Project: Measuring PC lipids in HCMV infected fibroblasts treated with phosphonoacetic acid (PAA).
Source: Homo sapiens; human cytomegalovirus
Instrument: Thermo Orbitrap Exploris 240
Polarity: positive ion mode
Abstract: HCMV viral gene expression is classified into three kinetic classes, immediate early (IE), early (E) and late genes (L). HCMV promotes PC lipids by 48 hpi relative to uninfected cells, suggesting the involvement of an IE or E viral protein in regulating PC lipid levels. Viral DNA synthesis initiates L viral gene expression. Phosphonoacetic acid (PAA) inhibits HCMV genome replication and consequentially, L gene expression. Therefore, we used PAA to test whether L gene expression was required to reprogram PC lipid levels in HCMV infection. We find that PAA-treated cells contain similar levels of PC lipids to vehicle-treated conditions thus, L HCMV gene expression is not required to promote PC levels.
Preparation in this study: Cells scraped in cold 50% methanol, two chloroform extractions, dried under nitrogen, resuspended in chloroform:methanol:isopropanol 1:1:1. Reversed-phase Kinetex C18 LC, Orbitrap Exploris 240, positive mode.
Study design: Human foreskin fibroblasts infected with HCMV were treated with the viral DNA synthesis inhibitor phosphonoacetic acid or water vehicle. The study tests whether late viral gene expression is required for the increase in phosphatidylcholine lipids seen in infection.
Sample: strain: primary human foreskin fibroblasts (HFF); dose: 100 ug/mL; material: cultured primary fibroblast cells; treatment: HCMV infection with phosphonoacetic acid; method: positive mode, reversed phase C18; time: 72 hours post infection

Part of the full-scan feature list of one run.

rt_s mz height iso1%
558 737.7492 4.0e6 55
558 1062.9036 1.0e6 68
560 676.6601 3.2e6 49
560 658.6492 1.1e6 54
564 607.5655 3.0e7 46
564 642.6029 2.3e7 44
564 647.5582 1.6e7 40
564 684.6499 1.5e7 46
564 726.6968 1.3e7 51
564 698.6655 8.6e6 43
564 712.6812 6.0e6 54
564 1272.1273 4.5e6 88
564 663.5322 3.3e6 37
564 341.3049 2.4e6 18
564 1037.8352 2.0e6 80
564 669.6137 1.6e6 40
564 783.5335 1.1e6 47
564 625.5766 9.2e5 31
572 980.2777 1.5e6 93
577 872.7100 1.1e6 56
580 898.7256 1.7e6 59
585 678.6759 1.2e6 48
590 1054.2966 1.4e6 98
608 1128.3149 1.3e6 105
610 900.7412 8.7e5 -
627 1203.3346 1.6e6 103
627 1202.3338 1.3e6 -
634 1447.0364 9.9e5 96
644 1277.3537 1.3e6 109
644 1276.3530 1.0e6 -
660 1351.3724 1.1e6 107
675 880.7175 6.6e6 70
675 922.7643 2.5e6 75
675 964.8113 2.4e6 81
675 950.7955 2.0e6 75
675 936.7801 1.4e6 77
677 1425.3915 1.0e6 111
681 794.7231 1.3e6 52
688 820.7388 1.6e6 53
694 846.7545 1.1e6 60
702 796.7388 1.8e6 57
704 714.6182 6.3e6 55
704 756.6652 2.1e6 61
704 798.7123 1.6e6 66
704 719.5735 1.2e6 49
705 770.6809 1.2e6 60
707 906.8480 2.9e6 61
707 864.8012 2.5e6 60
708 822.7543 6.5e6 57
708 892.8318 1.8e6 68
708 878.8166 1.6e6 60
708 827.7095 1.0e6 61
709 640.6026 1.9e6 51
709 724.6965 1.1e6 57
709 1263.1711 9.8e5 90
709 696.6652 9.8e5 47
710 369.3516 9.5e6 33
710 645.5578 2.3e6 49
710 682.6495 1.6e6 55
710 690.6182 3.1e6 50
710 732.6651 1.6e6 53
710 774.7119 1.0e6 60
711 429.2401 1.6e6 25
711 853.7254 1.1e6 62
712 922.7856 9.1e5 58
713 848.7700 8.5e6 50
713 932.8635 3.6e6 72
713 890.8169 2.9e6 69
713 918.8478 2.2e6 65
713 904.8324 2.0e6 63
715 716.6339 4.3e6 56
715 692.6340 1.7e6 54
715 758.6809 1.5e6 56
715 734.6807 9.7e5 54
715 800.7278 9.6e5 61
717 666.6181 7.4e6 46
717 708.6652 3.5e6 56
717 750.7121 2.5e6 62
717 671.5735 2.2e6 47
717 722.6808 1.8e6 58
717 736.6966 1.3e6 58
718 898.7855 2.1e6 61
719 874.7855 5.2e6 62
719 958.8793 2.2e6 67
719 916.8324 1.9e6 64
719 944.8635 1.4e6 60
719 930.8478 1.1e6 72
720 836.7700 9.1e5 73
722 924.8011 1.8e6 71
724 716.6339 2.6e6 54
724 758.6809 9.7e5 57
726 862.7857 1.3e6 69
726 742.6496 9.7e5 50
728 824.7700 4.3e6 62
728 908.8627 2.5e6 61
728 866.8171 1.8e6 60
728 894.8443 1.4e6 62
728 880.8324 1.2e6 73
732 692.6339 4.4e6 49
732 734.6809 1.9e6 54
